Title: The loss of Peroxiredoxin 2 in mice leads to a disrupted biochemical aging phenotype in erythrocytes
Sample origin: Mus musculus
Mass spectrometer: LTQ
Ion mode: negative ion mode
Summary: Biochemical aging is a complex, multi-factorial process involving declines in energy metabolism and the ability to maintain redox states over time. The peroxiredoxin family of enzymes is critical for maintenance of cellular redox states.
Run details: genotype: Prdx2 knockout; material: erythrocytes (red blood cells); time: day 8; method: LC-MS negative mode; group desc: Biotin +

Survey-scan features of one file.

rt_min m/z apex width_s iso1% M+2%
3.58 265.2 1.2e3 23 - -
3.58 462.2 1.1e3 7 - -
3.58 308.4 1.1e3 11 - -
3.58 365.4 1.0e3 6 - -
3.58 447.2 9.0e2 5 - -
3.59 221.1 4.4e3 2 - -
3.59 272.9 2.0e3 7 - -
3.59 370.7 1.4e3 8 - -
3.59 326.7 1.4e3 9 - -
3.59 203.2 1.1e3 5 - -
3.59 366.5 9.2e2 7 - -
3.60 196.1 1.5e3 5 - -
3.60 435.5 1.1e3 8 - -
3.61 286.5 1.7e3 10 - -
3.61 222.2 1.5e3 7 - -
3.61 456.0 1.4e3 10 - -
3.61 338.8 1.4e3 14 - -
3.61 432.7 1.0e3 9 - -
3.61 397.9 9.8e2 2 - -
3.61 289.0 9.2e2 5 - -
3.61 469.0 3.2e3 3 37 21
3.61 396.6 2.0e3 3 - -
3.61 528.1 1.2e3 2 - -
3.61 384.3 1.1e3 3 - -
3.62 513.2 1.9e3 3 - -
3.62 367.9 1.0e3 3 - -
3.62 444.6 9.9e2 2 47 -
3.63 242.2 2.2e3 6 - -
3.63 268.2 1.8e3 6 - -
3.63 303.7 1.4e3 3 - -
3.63 514.1 1.3e3 2 53 -
3.63 466.5 1.1e3 2 - -
3.63 218.1 1.0e3 16 - -
3.63 490.6 9.9e2 3 - -
3.63 487.0 9.3e2 2 - -
3.63 399.4 9.1e2 5 - -
3.64 457.3 1.2e3 3 - -
3.64 352.9 1.1e3 6 - -
3.64 553.0 1.0e3 3 - -
3.64 344.8 1.1e3 6 - -
3.64 216.2 9.6e2 10 - -
3.65 221.1 3.6e3 2 - -
3.65 264.7 1.4e3 5 - -
3.65 224.2 1.3e3 3 - -
3.65 329.5 1.3e3 11 - -
3.65 374.9 9.8e2 8 - -
3.65 300.1 9.7e2 5 - -
3.65 416.6 9.5e2 7 - -
3.65 404.6 9.0e2 6 - -
3.66 246.6 1.7e3 5 - -
3.66 484.9 1.3e3 3 - -
3.66 392.7 1.2e3 4 - -
3.66 540.0 9.6e2 4 - -
3.67 502.0 1.1e3 5 - -
3.67 327.5 1.1e3 4 - -
3.67 424.7 9.7e2 14 - -
3.67 511.4 9.4e2 3 - -
3.67 524.1 1.6e3 4 - -
3.67 337.7 1.1e3 3 - -
3.67 504.3 9.9e2 5 - -
3.68 325.3 3.5e3 2 37 -
3.68 506.0 1.5e3 8 - -
3.68 338.6 1.5e3 8 - -
3.68 479.7 1.2e3 5 - -
3.68 303.0 1.2e3 6 - -
3.68 446.6 1.1e3 6 - -
3.68 386.5 1.0e3 6 - -
3.68 470.8 9.7e2 5 - -
3.69 440.2 2.2e3 7 - -
3.69 324.6 9.5e2 4 - -
3.69 369.3 9.5e2 3 - -
3.70 513.2 1.1e3 5 - -
3.70 480.6 1.0e3 6 - -
3.70 374.6 9.6e2 5 - -
3.70 387.0 9.6e2 6 - -
3.70 416.9 1.5e3 10 - -
3.70 353.3 1.2e3 3 - -
3.70 332.5 1.0e3 3 - -
3.71 235.1 1.2e3 4 - -
3.71 479.0 9.4e2 4 - -
3.71 308.5 9.2e2 5 - -
3.72 267.1 2.1e3 6 - -
3.72 257.2 1.6e3 10 - -
3.72 442.7 1.0e3 8 - -
3.73 392.4 1.2e3 14 - -
3.73 520.7 1.1e3 3 - -
3.73 387.5 9.4e2 17 - -
3.73 436.1 9.3e2 4 - -
3.74 246.1 1.3e3 8 - -
3.74 296.5 9.9e2 5 - -
3.74 418.0 2.2e3 11 - -
3.74 272.5 1.5e3 3 - -
3.74 260.9 1.2e3 3 - -
3.74 342.9 1.0e3 4 - -
3.74 335.6 1.0e3 3 - -
3.74 419.4 9.2e2 6 - -
3.75 340.9 1.2e3 5 - -
3.75 448.7 1.2e3 5 - -
3.75 501.7 1.1e3 3 - -
3.75 259.0 1.1e3 3 - -
3.76 156.2 1.4e3 19 - -
3.76 468.0 1.2e3 3 - -
3.76 303.3 1.1e3 2 - -
3.76 514.6 9.9e2 4 - -
3.76 540.8 9.4e2 4 - -
3.76 518.6 9.3e2 6 - -
3.76 354.6 9.2e2 6 - -
3.77 326.4 1.4e3 4 - -
3.77 327.4 1.3e3 5 - -
3.77 478.0 1.1e3 8 - -
3.77 484.7 1.0e3 3 - -
3.77 573.6 9.6e2 5 - -
3.77 490.3 9.5e2 4 - -
3.77 321.5 9.4e2 6 - -
3.77 250.2 2.2e3 6 - -
3.77 398.6 1.4e3 2 - -
3.77 503.8 1.2e3 5 - -
3.77 234.1 9.5e2 5 - -
3.78 242.6 3.0e3 4 - -
3.78 396.2 1.7e3 6 - -
3.78 364.5 1.3e3 2 - -
3.78 373.6 1.2e3 13 - -
3.78 542.4 1.0e3 2 - -
3.79 524.5 9.7e2 8 - -
3.79 498.7 9.1e2 9 - -
3.80 301.1 2.0e3 4 - -
3.80 370.6 1.4e3 6 - -
3.80 331.5 1.1e3 5 - -
3.80 475.7 9.5e2 6 - -
3.80 400.1 1.4e3 3 - -
3.80 364.1 1.2e3 5 - -
3.80 501.3 1.1e3 5 - -
3.82 204.1 2.5e3 2 - -
3.82 500.3 1.9e3 2 - -
3.82 246.7 1.4e3 7 - -
3.82 340.8 1.1e3 3 - -
3.82 512.3 1.1e3 3 - -
3.82 461.4 9.3e2 5 - -
3.83 228.2 3.5e3 5 - -
3.83 316.5 2.1e3 15 - -
3.83 280.4 1.5e3 6 - -
3.83 291.1 1.4e3 2 - -
3.83 300.2 1.2e3 5 - -
3.83 438.7 9.3e2 4 - -
3.83 338.2 1.0e3 12 - -
3.83 480.4 1.0e3 5 - -
3.83 485.0 9.8e2 5 - -
3.83 385.1 9.6e2 3 - -
3.83 258.3 9.1e2 3 - -
3.84 339.2 1.2e3 6 - -
3.85 286.4 1.2e3 8 - -
3.85 265.1 1.1e3 13 - -
3.85 435.6 1.0e3 6 - -
3.85 480.0 1.0e3 3 - -
3.85 382.6 9.6e2 5 - -
3.85 355.0 9.3e2 4 - -
3.86 500.2 1.6e3 3 - -
3.86 462.3 1.5e3 3 - -
3.86 327.0 1.5e3 6 - -
3.86 456.5 1.5e3 10 - -
3.86 474.3 1.4e3 4 - -
3.86 397.2 1.0e3 7 - -
3.86 519.5 1.0e3 2 - -
3.86 329.5 1.5e3 11 - -
3.86 402.9 1.3e3 6 - -
3.86 439.4 1.2e3 5 - -
3.86 476.5 1.0e3 5 - -
3.86 287.2 9.6e2 4 - -
3.86 526.9 9.3e2 4 - -
3.87 395.6 1.8e3 4 - -
3.87 396.7 1.7e3 3 - -
3.87 502.0 1.4e3 3 - -
3.87 502.8 9.8e2 4 - -
3.87 516.8 9.2e2 2 - -
3.87 390.7 9.1e2 6 - -
3.88 266.6 1.5e3 3 - -
3.88 304.0 1.0e3 6 - -
3.89 264.7 1.5e3 5 - -
3.89 367.5 1.2e3 7 - -
3.89 341.1 1.2e3 6 - -
3.89 458.6 1.2e3 4 - -
3.89 303.0 1.2e3 2 - -
3.89 384.2 1.1e3 4 - -
3.89 425.0 9.9e2 3 - -
3.89 371.5 9.6e2 3 - -
3.90 218.4 1.0e3 8 - -
3.90 240.1 9.1e2 11 - -
3.90 315.1 1.4e3 15 - -
3.90 414.8 1.3e3 2 - -
3.90 424.4 1.3e3 4 - -
3.90 343.0 1.0e3 3 - -
3.90 322.7 9.2e2 6 - -
3.91 311.3 2.4e3 38 - -
3.91 462.6 1.3e3 2 - -
3.91 484.6 1.0e3 6 - -
3.91 394.8 9.7e2 4 - -
3.92 273.0 1.8e3 11 - -
3.92 486.8 1.0e3 4 - -
3.93 365.4 1.1e3 6 - -
3.93 501.7 1.1e3 4 - -
